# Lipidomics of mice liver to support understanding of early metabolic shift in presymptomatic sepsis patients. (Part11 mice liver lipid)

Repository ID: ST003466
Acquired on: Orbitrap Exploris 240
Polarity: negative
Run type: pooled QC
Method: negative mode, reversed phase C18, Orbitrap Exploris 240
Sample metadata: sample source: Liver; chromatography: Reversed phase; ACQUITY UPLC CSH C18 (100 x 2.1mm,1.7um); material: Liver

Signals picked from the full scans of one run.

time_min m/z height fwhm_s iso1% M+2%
3.10 859.111 3.4e5 3 - -
3.10 573.109 1.9e5 4 - -
3.10 781.094 1.9e5 3 67 103
3.10 992.420 1.7e5 2 - -
3.11 655.068 1.6e6 3 53 44
3.11 224.027 5.3e5 4 10 -
3.11 225.025 3.9e5 5 - -
3.11 483.169 2.7e5 7 - -
3.12 297.047 1.5e6 5 - -
3.12 505.051 4.0e5 6 50 -
3.12 240.059 3.7e5 5 - -
3.12 298.046 3.3e5 5 - -
3.12 241.056 2.8e5 6 - -
3.12 299.043 2.2e5 5 - -
3.12 701.074 2.1e5 4 58 54
3.12 447.063 2.0e5 6 - -
3.12 316.075 1.9e5 5 - -
3.14 311.169 7.1e5 5 15 -
3.14 325.184 6.7e5 5 19 -
3.14 393.277 6.2e5 3 19 32
3.14 445.275 4.9e5 5 25 -
3.14 808.573 4.2e5 3 43 -
3.14 462.116 3.3e5 6 - -
3.14 339.199 3.0e5 6 27 -
3.14 717.104 2.8e5 5 61 46
3.14 297.153 2.6e5 5 23 -
3.14 277.184 2.6e5 5 - -
3.14 265.148 2.3e5 4 - -
3.14 739.567 2.1e5 4 41 -
3.14 603.228 2.1e5 4 - -
3.14 632.181 1.8e5 3 - -
3.14 377.273 1.8e5 7 - -
3.14 519.186 1.8e5 4 - -
3.14 857.463 1.6e5 3 85 -
3.14 249.978 1.6e5 6 - -
3.15 722.598 1.1e6 3 - -
3.15 457.226 6.3e5 3 32 -
3.15 421.226 6.3e5 5 26 -
3.15 381.174 5.4e5 3 33 -
3.15 523.252 4.1e5 6 27 -
3.15 492.195 3.6e5 5 - -
3.15 248.900 3.1e5 7 - -
3.15 731.065 2.9e5 3 73 58
3.15 281.249 2.7e5 3 - -
3.15 570.211 2.7e5 4 23 -
3.15 859.459 2.3e5 4 48 81
3.15 291.200 2.1e5 5 - -
3.15 791.582 2.0e5 3 - -
3.15 677.139 1.8e5 3 - -
3.15 403.306 1.6e5 4 - -
3.16 299.026 8.3e5 5 - -
3.16 371.066 8.1e5 5 31 19
3.16 541.257 4.3e5 5 26 -
3.16 502.223 2.6e5 5 44 -
3.16 463.113 2.2e5 7 - -
3.16 255.233 1.7e5 4 - -
3.17 482.166 1.2e6 7 - -
3.17 484.162 6.9e5 7 33 16
3.17 597.078 4.0e5 3 57 43
3.17 519.104 1.9e5 3 44 -
3.18 649.128 4.9e5 3 54 -
3.18 518.142 4.8e5 5 25 85
3.18 493.242 4.7e5 6 29 -
3.18 221.025 3.8e5 15 - -
3.19 709.096 7.5e5 3 54 -
3.19 631.078 6.0e5 3 46 77
3.19 785.091 2.9e5 3 75 -
3.19 729.081 2.0e5 3 - -
3.19 346.018 1.9e5 4 - -
3.19 658.098 1.7e5 3 - -
3.20 757.075 1.4e6 3 56 39
3.20 744.046 6.5e5 3 63 58
3.20 711.069 5.3e5 7 52 47
3.20 754.076 2.8e5 5 - -
3.20 735.017 2.7e5 3 - -
3.20 299.002 2.3e5 4 - -
3.20 341.048 2.0e5 3 - -
3.20 219.846 2.0e5 3 - -
3.21 684.061 2.9e5 3 - -
3.21 676.031 2.8e5 3 - -
3.22 699.108 5.5e5 3 - -
3.22 670.115 4.8e5 4 62 -
3.22 697.109 3.4e5 3 - -
3.22 294.885 2.4e5 10 - -
3.23 567.088 1.6e6 3 48 36
3.23 674.128 1.3e6 4 48 42
3.23 463.095 1.1e6 4 36 23
3.23 700.021 8.7e5 4 59 87
3.23 710.051 3.9e5 3 - -
3.23 589.069 3.2e5 3 - -
3.23 698.110 2.9e5 3 - -
3.23 1224.272 2.8e5 3 - -
3.24 737.993 6.3e5 3 - -
3.24 593.121 5.1e5 3 - -
3.24 203.074 4.1e5 5 - -
3.24 1225.271 3.7e5 3 78 -
3.24 1202.187 3.6e5 3 60 -
3.24 1200.197 3.2e5 5 74 -
3.24 861.338 2.6e5 5 73 -
3.24 706.015 2.0e5 5 - -
3.26 623.109 1.2e6 5 56 66
3.26 1124.188 1.1e6 4 97 97
3.26 461.116 1.1e6 4 40 33
3.26 719.091 6.5e5 5 55 37
3.26 683.005 6.2e5 5 51 77
3.26 513.072 5.7e5 3 31 -
3.26 625.030 5.6e5 4 42 69
3.26 668.033 4.3e5 5 44 -
3.26 679.024 3.1e5 4 61 -
3.26 508.122 2.9e5 4 - -
3.26 638.834 2.4e5 6 - -
3.26 635.059 2.3e5 3 - -
3.26 227.493 2.3e5 5 - -
3.26 709.019 2.2e5 6 - -
3.26 658.004 1.7e5 3 - -
3.27 607.137 1.6e6 5 48 42
3.27 649.130 1.6e6 4 - -
3.27 650.131 1.1e6 3 - -
3.27 203.087 9.6e5 5 - -
3.27 618.057 7.5e5 3 49 28
3.27 664.082 6.6e5 5 35 59
3.27 701.085 6.1e5 5 - -
3.27 720.010 5.3e5 4 37 51
3.27 693.034 5.2e5 4 50 37
3.27 703.085 4.7e5 5 - -
3.27 606.140 4.7e5 4 - -
3.27 702.087 4.7e5 5 - -
3.27 201.071 4.3e5 5 - -
3.27 697.019 4.1e5 3 - -
3.27 681.023 3.5e5 4 - -
3.27 730.040 3.1e5 5 - -
3.27 707.019 2.6e5 5 - -
3.27 695.111 2.5e5 4 - -
3.27 486.881 1.8e5 5 - -
3.28 595.101 6.5e5 4 - -
3.28 596.101 4.2e5 5 - -
3.28 829.133 3.9e5 5 73 59
3.28 378.918 3.0e5 45 - -
3.28 597.102 2.9e5 3 - -
3.28 696.021 2.3e5 5 - -
3.28 678.027 1.7e5 6 - -
3.29 645.130 6.5e5 3 40 28
3.29 745.118 6.1e5 4 62 44
3.29 712.071 2.6e5 3 47 -
3.29 224.028 2.1e5 4 - -
3.29 656.159 1.8e5 5 - -
3.30 737.016 3.3e5 6 - -
3.30 861.084 3.0e5 3 - -
3.30 738.014 2.8e5 5 57 -
3.30 863.087 2.0e5 3 43 -
3.31 346.018 1.6e5 24 - -
3.32 210.950 7.5e5 25 - -
3.32 256.955 6.9e5 27 - -
3.32 731.065 3.8e5 3 67 48
3.33 641.107 6.0e5 4 - -
3.33 697.107 4.0e5 4 51 -
3.33 746.046 3.3e5 5 53 -
3.33 757.075 2.7e5 4 63 56
3.33 937.086 2.0e5 4 80 65
3.33 935.107 1.9e5 5 72 -
3.34 681.078 9.5e5 3 53 43
3.34 787.067 4.2e5 3 65 49
3.34 717.104 3.6e5 4 66 52
3.34 785.090 3.6e5 6 63 -
3.34 671.098 2.7e5 5 62 47
3.36 299.002 2.6e5 25 - -
3.38 341.049 2.9e5 24 14 -
3.39 875.137 1.9e5 3 75 46
3.41 630.006 2.7e5 4 43 80
3.41 640.036 2.3e5 4 49 56
3.42 535.135 4.1e5 3 - -
3.43 744.048 9.6e5 5 53 -
3.43 734.019 6.9e5 5 64 -
3.43 373.045 5.3e5 3 21 15
3.43 755.076 2.9e5 3 - -
3.43 754.075 2.7e5 5 - -
3.43 672.148 2.0e5 3 52 -
3.43 775.105 1.7e5 4 - -
3.44 657.137 1.5e6 4 52 39
3.44 202.079 1.3e6 5 12 -
3.44 297.047 7.4e5 3 21 16
3.44 645.131 6.5e5 3 59 -
3.44 589.070 4.9e5 3 53 29
3.44 203.087 4.1e5 3 - -
3.44 701.103 2.3e5 4 - -
3.44 769.032 2.0e5 5 60 47
3.44 683.135 1.7e5 5 70 69
3.44 203.074 1.7e5 4 - -
3.45 595.100 9.2e5 3 53 42
3.45 739.991 8.0e5 4 42 18
3.45 641.106 6.7e5 4 63 47
3.45 756.053 6.1e5 4 62 43
3.45 593.120 5.1e5 5 61 -
3.45 1278.185 4.3e5 3 48 -
3.45 670.117 3.9e5 5 - -
3.45 740.077 3.6e5 4 - -
3.45 631.078 3.5e5 3 50 58
3.45 709.096 3.4e5 3 44 -
3.45 699.104 3.4e5 4 - -
3.45 1276.189 3.4e5 3 93 -
3.45 759.005 3.1e5 4 72 87
3.45 795.088 2.9e5 4 79 35
3.45 639.127 2.6e5 4 43 -
3.45 700.107 2.5e5 4 - -
3.45 777.082 2.3e5 4 76 45
3.45 701.027 2.2e5 4 59 56
3.45 771.113 2.0e5 4 - -
3.45 702.104 1.9e5 3 61 -
3.45 741.152 1.9e5 5 - -
3.45 772.114 1.9e5 3 55 -
3.45 201.071 1.7e5 3 - -
3.45 449.043 1.7e5 3 - -
3.46 711.069 7.8e5 4 64 50
3.49 669.120 1.7e5 3 - -
3.50 579.069 1.8e5 3 52 37
3.50 875.137 1.6e5 4 71 61
3.51 785.090 8.1e5 4 61 45
3.52 741.062 1.2e6 4 65 49
3.52 671.098 8.6e5 4 64 48
3.52 707.076 6.7e5 4 65 82
3.52 717.105 2.0e5 4 59 44
3.52 759.986 1.8e5 3 71 81
3.52 795.963 1.6e5 3 50 79
3.56 689.974 3.8e5 3 56 95
3.56 653.081 3.7e5 3 54 43
3.56 221.025 3.2e5 24 - -
3.56 700.003 3.1e5 3 49 70
3.56 695.130 2.0e5 4 56 43
3.56 736.017 1.6e5 9 - -
3.57 727.125 4.8e5 5 41 -
3.59 935.105 1.9e5 4 78 62
3.60 219.845 2.6e5 13 - -
3.60 221.842 1.6e5 13 - -
3.61 593.117 2.7e5 4 44 32
3.61 630.007 2.5e5 4 51 86
3.61 640.036 2.1e5 4 49 56
3.64 785.089 5.8e5 5 64 50
3.72 709.170 1.3e6 5 68 53
3.72 850.123 9.3e5 8 77 67
3.72 521.081 9.2e5 5 - -
3.72 1456.240 8.6e5 6 102 -
3.72 815.154 3.5e5 8 - -
3.73 754.178 1.5e6 5 - -
3.73 201.071 1.3e6 5 - -
3.73 829.060 1.2e6 3 57 47
3.73 433.102 8.8e5 4 - -
3.73 391.091 7.2e5 4 - -
3.73 843.057 6.7e5 5 77 -
3.73 825.063 6.5e5 5 - -
3.73 570.847 5.6e5 5 - -
3.73 855.057 5.0e5 6 - -
3.74 445.084 1.3e6 6 42 -
3.74 507.121 1.3e6 4 - -
3.74 1420.262 1.3e6 5 117 104
3.74 763.157 1.1e6 4 74 79
3.74 812.102 9.7e5 6 62 -
3.74 827.061 9.5e5 4 66 -
3.74 317.072 9.5e5 3 - -
3.74 804.138 9.5e5 10 - -
3.74 867.128 8.1e5 7 68 -
3.74 857.057 7.7e5 5 56 -
3.74 508.123 7.2e5 4 - -
3.74 227.492 7.0e5 4 - -
3.74 826.062 6.3e5 6 - -
3.74 311.169 5.4e5 7 - -
3.74 431.104 4.9e5 5 - -
3.75 746.167 1.4e6 6 72 59
3.75 849.123 1.3e6 8 - -
3.75 829.099 6.8e5 9 - -
3.75 847.058 4.3e5 6 - -
3.76 845.058 5.5e5 7 - -
3.76 771.147 5.2e5 9 - -
3.76 373.045 4.6e5 6 - -
3.76 248.900 3.6e5 5 - -
3.77 773.143 6.7e5 8 - -
3.77 814.103 4.4e5 4 - -
3.78 715.126 6.9e5 5 57 48
3.78 655.159 6.0e5 8 63 -
3.79 818.065 1.6e6 14 66 -
3.79 645.130 1.5e6 4 55 68
3.79 828.097 7.9e5 10 - -
3.79 843.147 4.3e5 8 - -
3.79 746.046 3.2e5 5 - -
3.79 443.247 2.9e5 3 - -
3.79 805.138 2.7e5 4 - -
3.79 848.009 2.6e5 7 41 -
3.79 845.147 2.5e5 5 - -
3.79 749.166 1.7e5 2 - -
3.81 812.033 9.5e5 16 - -
3.81 830.097 4.2e5 5 - -
3.81 744.047 3.1e5 5 - -
3.81 705.096 2.9e5 3 - -
3.81 754.076 2.8e5 3 - -
3.82 812.116 3.5e5 8 - -
3.83 831.043 3.3e5 10 - -
3.83 833.042 3.1e5 9 55 -
3.84 811.035 1.2e6 16 - -
3.84 820.064 1.1e6 16 59 -
3.84 813.033 4.9e5 16 48 -
3.84 846.011 4.0e5 9 50 -
3.86 667.141 1.6e5 4 55 -
3.87 774.039 7.6e5 5 69 79
3.87 723.124 7.3e5 3 63 -
3.87 784.068 5.1e5 4 - -
3.87 748.146 4.5e5 4 73 54
3.87 641.107 2.8e5 3 43 33
3.87 505.051 2.4e5 4 - -
3.87 744.134 1.7e5 5 76 -
3.89 785.089 6.6e5 7 63 52
3.91 721.148 4.8e5 5 - -
3.91 706.098 1.8e5 7 - -
3.92 493.242 3.6e5 52 26 -
3.92 841.502 3.4e5 4 54 19
3.92 341.049 2.7e5 35 - -
3.92 707.095 2.0e5 10 - -
3.94 783.114 3.9e5 7 59 -
3.95 831.094 1.0e6 4 71 54
3.95 839.990 1.8e5 4 69 106
3.97 723.146 1.6e5 4 - -
4.00 444.106 2.2e5 4 22 81
4.01 804.104 1.5e6 5 - -
4.01 805.103 1.4e6 5 48 30
4.01 671.097 5.7e5 3 70 48
4.01 849.112 5.2e5 5 70 59
4.01 993.379 2.6e5 4 62 58
4.01 412.192 2.1e5 5 43 -
4.01 521.103 1.8e5 5 - -
4.01 798.125 1.6e5 4 - -
4.02 748.147 1.4e6 5 61 45
4.02 641.107 1.2e6 4 54 41
4.02 505.051 8.8e5 4 46 29
4.02 744.135 6.3e5 5 - -
4.02 685.151 5.9e5 4 64 48
4.02 667.141 5.3e5 4 60 36
4.02 745.136 4.9e5 4 65 34
4.02 711.148 2.0e5 5 - -
4.02 712.149 1.8e5 5 - -
4.02 495.221 1.8e5 5 38 -
4.03 774.039 1.1e6 5 71 90
4.03 784.069 7.0e5 5 52 42
4.03 965.079 2.1e5 5 81 79
4.04 221.025 3.0e5 35 - -
4.04 885.489 1.7e5 4 - -
4.08 903.152 5.6e5 5 65 59
4.08 646.131 2.3e5 13 - -
4.09 655.159 1.5e6 8 62 41
4.10 803.142 9.5e5 4 33 9
4.10 604.461 5.9e5 4 34 -
4.10 828.095 5.2e5 5 73 57
4.10 461.116 4.6e5 5 43 28
4.10 831.043 2.1e5 5 67 75
4.10 867.128 2.0e5 5 67 39
4.10 371.066 1.7e5 5 - -
4.10 812.116 1.7e5 5 61 76
4.11 818.066 1.5e6 5 66 84
4.11 431.033 1.3e6 4 39 25
4.11 808.036 1.3e6 5 60 102
4.11 297.047 1.0e6 5 - -
4.11 521.082 9.5e5 4 48 30
4.11 719.149 8.7e5 4 63 76
4.11 593.122 4.7e5 4 - -
4.11 669.119 4.2e5 5 68 40
4.11 723.147 3.5e5 5 50 -
4.11 594.123 3.3e5 3 - -
4.11 298.047 2.5e5 5 - -
4.11 224.027 2.5e5 5 - -
4.11 764.550 2.3e5 4 41 -
4.11 225.025 2.1e5 4 - -
4.11 773.141 2.0e5 6 64 34
4.11 746.167 1.6e5 4 45 -
4.13 745.117 7.1e5 4 71 61
4.13 815.080 4.9e5 5 69 62
4.13 768.109 3.0e5 4 57 35
4.13 655.068 2.5e5 5 57 43
4.13 834.001 1.9e5 3 57 73
4.14 519.103 8.4e5 5 52 28
4.14 711.161 7.5e5 5 56 50
4.14 667.194 3.1e5 4 67 44
4.14 781.094 2.6e5 5 59 83
4.14 859.109 2.3e5 9 78 57
4.14 1272.339 2.2e5 3 105 76
4.14 742.018 2.1e5 5 50 23
4.14 706.109 2.0e5 4 - -
4.14 755.169 1.7e5 5 43 39
4.14 783.161 1.7e5 5 55 35
4.14 772.132 1.7e5 3 - -
4.15 748.052 1.4e6 5 57 94
4.15 758.080 8.1e5 5 60 77
4.15 645.130 4.1e5 11 - -
4.15 753.207 3.0e5 5 52 38
4.15 789.139 2.9e5 5 53 52
4.15 647.129 2.7e5 15 50 31
4.15 1271.340 1.7e5 3 - -
4.15 1291.264 1.7e5 3 97 66
4.15 798.034 1.6e5 5 57 97
4.16 803.103 1.4e6 4 77 66
4.16 738.022 3.9e5 5 50 106
4.16 744.048 3.8e5 7 45 75
4.16 731.066 3.4e5 5 67 70
4.18 728.122 3.0e5 18 47 -
